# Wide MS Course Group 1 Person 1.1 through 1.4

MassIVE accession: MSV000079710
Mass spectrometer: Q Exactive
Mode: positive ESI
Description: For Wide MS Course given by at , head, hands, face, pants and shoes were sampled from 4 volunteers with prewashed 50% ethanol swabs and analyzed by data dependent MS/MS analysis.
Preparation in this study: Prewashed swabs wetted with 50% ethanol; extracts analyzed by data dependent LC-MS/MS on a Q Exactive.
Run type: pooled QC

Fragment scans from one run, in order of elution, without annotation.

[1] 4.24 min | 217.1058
mz,intensity
217.1089,999
155.0702,414
173.0811,375
111.0456,272
172.9542,220
129.0562,112
101.0608,72
95.0503,71
87.0453,64
199.0981,59

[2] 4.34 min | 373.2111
mz,intensity
268.0967,999
286.1068,369
269.1005,216
300.1225,192
287.1153,112
75.1009,42
301.1288,35
286.0784,34
363.3572,19
90.9774,18

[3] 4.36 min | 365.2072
mz,intensity
292.1594,999
320.1544,394
293.1603,252
206.9314,244
319.1939,113
90.9780,101
321.1557,93
224.9419,82
190.0457,68
264.1633,65

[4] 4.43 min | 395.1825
mz,intensity
395.1826,999
118.0878,151
258.8365,33
146.1421,28

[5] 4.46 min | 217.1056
mz,intensity
217.1050,999
173.0808,339
155.0725,322
111.0456,255
172.9547,189
156.0749,61
87.0455,56
129.0557,55
154.9427,46
107.0863,45

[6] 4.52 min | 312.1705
mz,intensity
267.1123,999
266.0812,661
284.0917,423
268.1205,220
267.0865,211
248.9041,172
189.1167,171
266.9136,138
230.1415,105
148.0886,83

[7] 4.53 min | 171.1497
mz,intensity
171.1492,999
89.0715,819
148.9772,363
88.9532,223
130.0612,208
83.0870,182
130.9682,140
100.1137,133
150.0142,133
125.9627,76

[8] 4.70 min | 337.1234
mz,intensity
337.1236,999
308.0892,34
309.0925,25

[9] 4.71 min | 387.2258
mz,intensity
268.0966,999
286.1072,444
269.0999,214
314.1384,147
287.1155,107
268.0696,53
315.1417,44
75.1005,43
268.0569,31
286.0772,21

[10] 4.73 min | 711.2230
mz,intensity
398.0909,999
416.1014,351
399.0940,238
316.0854,154
417.1049,88
370.0596,62
334.0958,56
711.2214,32
317.0888,30
346.0962,28

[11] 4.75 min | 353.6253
mz,intensity
333.1118,999
268.0966,535
342.1172,533
319.0962,340
328.1018,253
316.0854,237
305.0805,191
314.0859,182
286.1071,120
269.0999,95

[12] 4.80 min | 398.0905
mz,intensity
398.0906,999
316.0856,577
86.0978,244
268.0965,228
334.0960,203
370.0603,141
286.1121,99
317.0959,85
298.0780,74
314.1424,47

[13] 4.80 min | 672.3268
mz,intensity
268.0965,999
314.1382,426
286.1073,340
269.0996,185
315.1429,105
287.1154,79
268.0695,50
269.0728,16
211.2352,13
564.9480,12

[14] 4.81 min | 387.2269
mz,intensity
268.0967,999
286.1072,430
115.0869,261
269.0995,213
314.1381,135
287.1104,80
331.1362,63
268.0697,53
315.1477,43
175.0178,39

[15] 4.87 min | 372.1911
mz,intensity
268.0966,999
268.2639,697
286.1067,443
269.2711,272
314.1406,162
269.1015,92
90.9777,75
301.0336,60
149.0364,53
183.1448,49

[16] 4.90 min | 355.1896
mz,intensity
355.1899,999
299.1280,578
90.9772,399
164.0835,273
284.0964,251
266.0854,250
308.9056,248
220.9383,231
281.1223,227
193.1251,199

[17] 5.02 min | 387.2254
mz,intensity
268.0967,999
286.1072,530
314.1447,239
269.1040,224
287.1137,61
115.0880,56
305.2137,46
294.1340,45
89.0608,43
223.7563,42

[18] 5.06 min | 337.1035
mz,intensity
303.2317,999
308.0897,462
257.2254,417
149.0729,400
303.2010,137
123.1181,134
296.1531,130
89.0611,119
109.1023,113

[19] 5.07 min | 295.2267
mz,intensity
277.2210,999
90.9781,657
277.1848,335
279.2360,320
95.0870,294
81.0712,275
133.1030,274
279.1997,269
109.1025,241
278.2250,230

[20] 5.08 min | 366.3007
mz,intensity
321.2458,999
366.3050,509
287.2045,282
305.2148,231
303.2369,203
303.1977,164
343.0111,153
123.0819,148
260.9363,144
109.1026,139

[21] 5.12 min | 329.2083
mz,intensity
329.2083,999
207.1239,183
124.0871,162
165.1159,137
295.2318,71
285.1895,60
98.9857,50
171.0157,26
95.0869,25
165.1012,23

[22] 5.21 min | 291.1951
mz,intensity
291.1986,999
193.1228,634
95.0870,444
81.0712,342
275.2050,307
165.0928,291
107.0872,276
109.1023,222
273.1870,154
175.1140,149

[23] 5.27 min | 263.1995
mz,intensity
95.0870,999
107.0718,967
89.0610,913
121.1028,675
109.1026,673
81.0710,605
123.1183,335
107.0867,332
217.1982,295
227.1810,261

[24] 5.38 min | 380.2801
mz,intensity
289.2205,999
341.2121,306
261.1132,300
145.0437,275
129.0486,274
89.0609,229
240.1667,208
109.1019,204
141.1761,203
261.9298,202

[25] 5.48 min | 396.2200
mz,intensity
337.1822,999
355.1927,749
338.1857,291
335.1665,289
356.1963,226
309.1506,102
121.0649,92
89.0611,90
336.1767,89
327.1611,73

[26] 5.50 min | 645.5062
mz,intensity
345.2375,999
346.2408,216
345.2025,125
299.1954,115
344.2256,85
343.2213,78
90.9773,69
89.0602,49
300.2040,29
345.1713,28

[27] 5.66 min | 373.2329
mz,intensity
327.2269,999
90.9772,645
373.2325,262
328.2303,259
329.2423,39
95.0860,16
91.9805,10
109.1015,10
201.1278,10

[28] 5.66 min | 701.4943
mz,intensity
327.2268,999
373.2322,959
90.9772,488
374.2357,230
328.2302,228
351.2499,38
375.2397,20
329.2318,16
352.2534,10

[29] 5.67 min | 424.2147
mz,intensity
337.1822,999
355.1928,862
335.1664,345
338.1852,297
356.1957,265
336.1772,90
353.1769,79
333.1567,63
339.1841,54
149.0252,37

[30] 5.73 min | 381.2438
mz,intensity
381.2423,999
325.1793,226
95.0872,77
269.1168,68
326.1893,57
109.1026,50
327.1998,46
83.0868,44
81.0713,42
365.3117,41

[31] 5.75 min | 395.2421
mz,intensity
395.2411,999
349.2345,393
350.2374,140
303.2350,111
89.0612,105
95.0869,83
109.1026,78
123.1179,62
133.0875,47
349.1954,46

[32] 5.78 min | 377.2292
mz,intensity
156.1383,999
336.1204,323
151.0965,239
89.0612,215
179.0912,145
157.1418,130
100.0772,112
85.1019,101
337.1285,88
133.0878,71

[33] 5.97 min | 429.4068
mz,intensity
338.3416,999
339.3450,219
160.9491,199
321.3203,120
97.1025,120
95.0871,120
135.1183,100
303.3100,64
111.1181,64
149.1343,53

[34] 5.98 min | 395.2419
mz,intensity
395.2407,999
349.2410,376
303.2343,129
349.1966,83
350.2434,74
85.0659,69
174.9918,63
189.0079,62
109.1025,60
95.0867,58

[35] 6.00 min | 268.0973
mz,intensity
268.0968,999
98.9846,247
195.1226,207
212.1068,132
89.0602,101
223.1178,84
133.0877,60
95.0869,45
184.1145,44
199.1144,23

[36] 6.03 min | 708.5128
mz,intensity
495.2655,999
551.3276,608
439.2032,574
607.3912,514
663.4539,493
496.2695,389
664.4578,299
608.3953,273
383.1407,257
552.3342,231

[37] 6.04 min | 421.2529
mz,intensity
357.2082,999
375.2178,434
358.2108,260
337.1812,205
359.2088,203
335.1662,184
355.1928,179
149.0232,179
377.2199,149
339.1982,139

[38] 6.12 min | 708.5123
mz,intensity
495.2655,999
439.2029,563
551.3285,506
607.3909,482
663.4529,439
496.2690,430
383.1407,283
608.3937,262
664.4575,231
552.3317,206

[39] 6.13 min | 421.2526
mz,intensity
357.2084,999
375.2176,533
358.2112,276
337.1884,213
355.1979,193
359.2171,168
335.1716,145
376.2267,144
189.0075,120
339.2007,109

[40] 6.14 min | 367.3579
mz,intensity
85.0765,999
367.3570,407
127.0406,178
326.3476,157
97.1026,156
95.0870,153
123.1185,149
83.0869,148
109.1030,142
81.0710,125

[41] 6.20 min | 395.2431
mz,intensity
395.2410,999
349.2409,459
331.1855,175
303.2351,152
110.0724,64
333.1774,61
83.0869,52
81.0709,50
85.0661,49
95.0870,49

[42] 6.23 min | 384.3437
mz,intensity
338.3417,999
83.0870,488
95.0871,471
339.3517,394
321.3148,378
367.3575,369
97.1027,306
81.0712,299
109.1028,261
303.3094,212

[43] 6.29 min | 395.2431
mz,intensity
395.2413,999
349.2332,349
303.2345,159
85.0660,77
350.2445,68
85.0773,67
97.1025,66
81.0708,62
331.1817,61
109.1023,59

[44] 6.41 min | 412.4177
mz,intensity
395.3875,999
95.0870,400
396.3916,391
97.1025,288
109.1026,286
81.0710,236
123.1178,193
83.0866,123
85.0770,96
149.1334,64

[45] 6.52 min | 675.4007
mz,intensity
226.8998,999
98.9847,239
146.9334,163
228.9002,47
226.8789,47
227.9021,15
665.8024,13
339.0270,12
588.8814,10
148.0527,10

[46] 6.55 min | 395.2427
mz,intensity
395.2414,999
349.2346,365
95.0870,175
303.2312,126
85.0658,75
97.1025,66
109.1024,61
83.0869,58
81.0714,56
350.2448,53

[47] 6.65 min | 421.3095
mz,intensity
421.3089,999
365.2465,168
366.2580,72
89.0613,70
309.1876,55
149.0248,27
110.0727,20
171.1404,19
187.0995,19
109.1023,18

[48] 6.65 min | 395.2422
mz,intensity
395.2401,999
349.2347,467
303.2342,77
85.0661,72
350.2441,68
110.0727,53
101.0612,51
83.0865,43
95.0868,42
287.2047,40

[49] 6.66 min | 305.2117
mz,intensity
305.2156,999
287.2413,418
287.2054,327
259.2101,315
201.1665,310
95.0869,281
269.2306,122
107.0870,120
173.1340,118
159.1191,118

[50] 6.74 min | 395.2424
mz,intensity
395.2403,999
349.2410,401
350.2447,134
349.1954,85
303.2326,52
81.0709,50
85.0777,42
85.0659,42
95.0869,41
97.1025,36

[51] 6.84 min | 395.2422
mz,intensity
395.2408,999
349.2349,427
350.2371,131
303.2343,114
95.0870,40
85.0659,40
379.3153,24
85.0770,23
212.8041,22
331.1794,22

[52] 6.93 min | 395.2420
mz,intensity
395.2405,999
349.2345,314
303.2297,117
350.2448,114
349.1945,39
85.0660,29
85.0770,24
191.1087,16
255.9081,16
90.1014,16

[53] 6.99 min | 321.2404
mz,intensity
321.2405,999
305.2159,203
98.0014,137
287.2419,65
305.2505,64
95.0866,51
287.2057,48
98.9853,38
179.0678,36
83.0867,35

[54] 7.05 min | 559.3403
mz,intensity
279.0271,999
222.9648,692
335.0890,191
280.0305,155
223.9679,114
204.9572,91
128.9244,88
127.0227,74
281.0261,44
261.0202,39

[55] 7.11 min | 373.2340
mz,intensity
327.2271,999
90.9772,598
328.2367,230
373.2383,215
85.0771,54
95.0866,54
80.9487,52
326.0615,48
346.1702,48
207.0411,48

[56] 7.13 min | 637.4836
mz,intensity
619.4716,999
620.4741,555
233.1897,477
295.1746,275
563.4054,217
177.1299,171
377.2190,124
349.2221,113
191.1089,112
237.1151,111

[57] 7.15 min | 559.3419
mz,intensity
279.0272,999
222.9646,638
280.0348,101
204.9572,99
335.0953,89
223.9705,82
281.0264,38
224.9630,35
127.0223,31
188.9793,31

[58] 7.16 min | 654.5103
mz,intensity
619.4725,999
620.4763,401
233.1897,329
563.4106,239
295.1742,163
405.3046,81
637.4922,79
219.1037,70
273.1872,67
191.1093,65

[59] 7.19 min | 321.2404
mz,intensity
321.2401,999
255.0627,394
305.2170,292
184.8907,135
81.0711,77
287.2399,77
98.0012,73
95.0868,73
121.1022,70
105.0236,68

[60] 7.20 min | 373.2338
mz,intensity
327.2266,999
90.9772,670
373.2363,209
328.2367,178
327.1917,59
173.8854,33
85.0775,29
80.9492,27
130.9672,26
158.8914,25
